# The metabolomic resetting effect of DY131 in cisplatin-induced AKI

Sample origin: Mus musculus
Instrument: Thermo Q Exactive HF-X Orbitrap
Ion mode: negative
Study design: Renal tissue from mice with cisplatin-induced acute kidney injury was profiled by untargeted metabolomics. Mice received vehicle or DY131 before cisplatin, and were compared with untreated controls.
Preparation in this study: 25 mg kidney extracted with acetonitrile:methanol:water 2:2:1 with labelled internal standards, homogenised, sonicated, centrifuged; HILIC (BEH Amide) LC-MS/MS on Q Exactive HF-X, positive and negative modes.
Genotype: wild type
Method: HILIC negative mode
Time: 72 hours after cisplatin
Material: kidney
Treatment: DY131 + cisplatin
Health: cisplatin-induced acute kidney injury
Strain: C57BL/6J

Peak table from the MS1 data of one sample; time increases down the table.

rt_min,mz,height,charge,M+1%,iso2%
2.71,271.075,8.9e4,-,-,-
2.71,170.020,6.3e4,-,-,-
2.71,138.969,6.3e4,-,-,-
2.73,810.507,8.5e4,-,-,-
2.73,250.144,6.2e4,-,-,-
2.73,165.018,4.8e4,-,-,-
2.74,137.034,1.3e5,-,-,-
2.74,172.024,7.2e4,-,-,-
2.74,239.077,3.6e4,-,-,-
2.76,776.557,2.3e5,-,-,-
2.76,245.093,1.6e5,-,-,-
2.76,529.256,1.5e5,-,-,-
2.76,154.036,9.5e4,-,-,-
2.76,97.040,8.0e4,-,-,-
2.77,214.108,4.7e4,-,-,-
2.77,326.197,3.5e4,-,-,-
2.79,481.257,1.1e5,-,-,-
2.79,497.289,5.1e4,-,-,-
2.79,482.120,4.6e4,-,-,-
2.80,822.565,1.6e5,-,-,-
2.80,726.543,1.5e5,-,-,-
2.80,823.566,1.5e5,-,-,-
2.80,136.942,9.9e4,-,-,-
2.80,505.257,8.9e4,-,-,-
2.80,235.973,7.9e4,-,-,-
2.80,303.232,7.7e4,-,-,-
2.80,302.918,7.1e4,-,-,-
2.80,160.910,3.6e4,-,-,-
2.82,264.054,6.1e4,-,-,-
2.82,312.171,4.6e4,-,-,-
2.82,92.024,4.4e4,-,-,-
2.83,698.510,2.3e5,1,70,-
2.83,700.528,1.9e5,-,-,-
2.85,224.165,8.0e4,-,-,-
2.85,116.034,7.0e4,-,-,-
2.86,1006.576,1.3e5,-,-,-
2.86,161.045,9.7e4,-,-,-
2.88,1010.607,2.1e5,1,66,-
2.89,1008.593,1.4e5,1,76,-
2.89,143.107,8.1e4,-,-,-
2.89,415.092,7.8e4,-,-,-
2.91,128.034,1.5e5,-,-,-
2.92,114.018,2.7e5,-,-,-
2.92,420.054,2.1e5,-,-,-
2.92,289.067,1.8e5,-,-,-
2.92,164.034,1.7e5,-,-,-
2.92,783.517,1.7e5,-,-,-
2.92,319.078,1.6e5,-,-,-
2.92,358.088,1.3e5,-,-,-
2.92,286.068,1.3e5,-,-,-
2.92,144.029,9.1e4,-,-,-
2.94,191.978,1.3e5,-,-,-
2.95,465.098,2.5e5,-,-,-
2.95,401.050,2.1e5,-,-,-
2.95,297.152,1.7e5,-,-,-
2.95,100.003,1.6e5,-,-,-
2.95,410.087,1.4e5,-,-,-
2.95,105.018,9.3e4,-,-,-
2.95,126.055,8.9e4,-,-,-
2.97,115.039,1.9e5,-,-,-
2.98,167.020,2.5e5,-,-,-
2.98,78.958,1.1e5,-,-,-
3.01,168.012,2.3e5,-,-,-
3.01,450.205,2.0e5,-,-,-
3.03,379.100,2.6e5,-,-,-
3.03,794.545,2.3e5,-,-,-
3.03,840.531,1.9e5,-,-,-
3.03,241.011,1.4e5,-,-,-
3.04,326.110,2.3e5,-,-,-
3.04,826.549,1.6e5,-,-,-
3.07,246.928,2.4e5,-,-,-
3.07,816.532,1.4e5,-,-,-
3.07,795.548,1.2e5,-,-,-
3.09,96.921,2.4e5,-,-,-
3.09,327.180,2.3e5,-,-,-
3.10,85.003,1.8e5,-,-,-
3.10,185.021,1.7e5,-,-,-
3.10,106.980,1.3e5,-,-,-
3.13,259.022,2.6e5,-,-,-
3.13,198.017,2.4e5,-,-,-
3.15,845.630,1.7e5,-,-,-
3.16,161.071,9.3e4,-,-,-
3.16,330.481,7.6e4,-,-,-
3.18,132.867,2.0e5,-,-,-
3.18,321.094,1.5e5,-,-,-
3.18,397.179,1.0e5,-,-,-
3.19,70.945,2.2e5,-,-,-
3.19,89.968,2.0e5,-,-,-
3.19,125.945,1.6e5,-,-,-
3.19,72.942,1.4e5,-,-,-
3.21,145.991,1.2e5,-,-,-
3.21,359.186,1.2e5,-,-,-
3.22,149.044,1.6e5,-,-,-
3.22,846.633,8.1e4,-,-,-
3.22,230.024,6.4e4,-,-,-
3.22,848.645,5.3e4,-,-,-
3.24,198.017,2.3e5,-,-,-
3.24,103.002,2.1e5,-,-,-
3.24,228.009,1.7e5,-,-,-
3.24,168.913,1.3e5,-,-,-
3.24,214.020,1.1e5,-,-,-
3.24,145.013,9.7e4,-,-,-
3.24,172.020,9.5e4,-,-,-
3.24,819.616,6.5e4,-,-,-
3.24,169.833,4.0e4,-,-,-
3.25,192.958,2.6e5,-,-,-
3.25,137.939,2.5e5,-,-,-
3.25,331.139,2.2e5,-,-,-
3.25,128.034,1.4e5,-,-,-
3.25,325.184,8.9e4,-,-,-
3.25,238.075,7.9e4,-,-,-
3.25,194.955,7.5e4,-,-,-
3.27,253.092,1.3e5,-,-,-
3.27,248.092,1.2e5,-,-,-
3.27,97.757,1.2e5,-,-,-
3.27,159.029,1.2e5,-,-,-
3.27,468.103,1.1e5,-,-,-
3.27,191.012,1.1e5,-,-,-
3.27,326.110,1.1e5,-,-,-
3.27,80.964,5.7e4,-,-,-
3.27,178.050,5.2e4,-,-,-
3.28,552.272,1.7e5,-,-,-
3.28,155.982,1.5e5,-,-,-
3.28,75.007,9.0e4,-,-,-
3.28,605.369,8.5e4,2,77,-
3.28,125.034,6.6e4,-,-,-
3.28,470.104,6.6e4,-,-,-
3.28,78.958,6.5e4,-,-,-
3.28,146.023,6.3e4,-,-,-
3.28,158.909,5.8e4,-,-,-
3.28,231.969,5.6e4,-,-,-
3.28,144.029,5.3e4,-,-,-
3.28,207.024,4.6e4,-,-,-
3.30,173.008,1.8e5,-,-,-
3.30,528.272,1.4e5,-,-,-
3.30,88.003,1.3e5,-,-,-
3.30,297.152,9.5e4,-,-,-
3.30,157.122,8.2e4,-,-,-
3.30,301.070,7.8e4,-,-,-
3.30,240.035,7.7e4,-,-,-
3.30,140.034,6.1e4,-,-,-
3.31,219.038,2.6e5,-,-,-
3.31,276.072,2.5e5,-,-,-
3.31,246.080,1.6e5,-,-,-
3.31,798.576,1.5e5,1,55,-
3.31,102.018,1.4e5,-,-,-
3.31,237.061,7.6e4,-,-,-
3.31,86.023,7.6e4,-,-,-
3.31,295.024,7.0e4,-,-,-
3.31,688.547,6.7e4,-,-,-
3.33,256.013,2.5e5,-,-,-
3.33,177.039,2.2e5,-,-,-
3.33,197.056,2.1e5,-,-,-
3.33,342.094,1.5e5,-,-,-
3.33,114.018,1.5e5,-,-,-
3.33,245.012,1.3e5,-,-,-
3.33,147.029,1.1e5,-,-,-
3.33,303.232,1.1e5,-,-,-
3.33,685.529,9.1e4,-,-,-
3.33,233.029,5.9e4,-,-,-
3.33,312.171,4.6e4,-,-,-
3.34,180.027,2.3e5,-,-,-
3.34,131.034,1.8e5,-,-,-
3.34,174.991,1.1e5,-,-,-
3.34,179.037,9.5e4,-,-,-
3.34,161.045,7.6e4,-,-,-
3.36,109.051,2.5e5,-,-,-
3.37,356.219,1.7e5,-,-,-
3.37,110.024,1.0e5,-,-,-
3.37,847.637,5.2e4,-,-,-
3.39,242.139,1.4e5,-,-,-
3.39,867.659,6.1e4,-,-,-
3.39,290.051,4.8e4,-,-,-
3.41,843.658,2.0e5,1,29,-
3.41,969.712,1.6e5,-,-,-
3.41,84.008,1.0e5,-,-,-
3.41,166.050,5.9e4,-,-,-
3.42,337.063,2.7e5,-,-,-
3.42,278.050,1.3e5,-,-,-
3.42,160.043,1.2e5,-,-,-
3.42,246.044,1.0e5,-,-,-
3.42,122.023,8.3e4,-,-,-
3.42,164.996,8.1e4,-,-,-
3.42,142.050,7.5e4,-,-,-
3.42,183.015,5.5e4,-,-,-
3.42,83.024,5.3e4,-,-,-
3.44,164.057,2.6e5,-,-,-
3.44,857.587,1.4e5,1,56,-
3.44,124.006,1.2e5,-,-,-
3.44,200.092,1.2e5,-,-,-
3.44,254.015,1.1e5,-,-,-
3.44,148.039,9.2e4,-,-,-
3.44,233.029,4.0e4,-,-,-
3.45,859.604,2.6e5,1,74,-
3.45,212.039,1.6e5,-,-,-
3.45,395.100,6.9e4,-,-,-
3.47,894.631,2.1e5,-,-,-
3.47,74.023,1.6e5,-,-,-
3.47,374.176,1.3e5,-,-,-
3.47,128.034,1.1e5,-,-,-
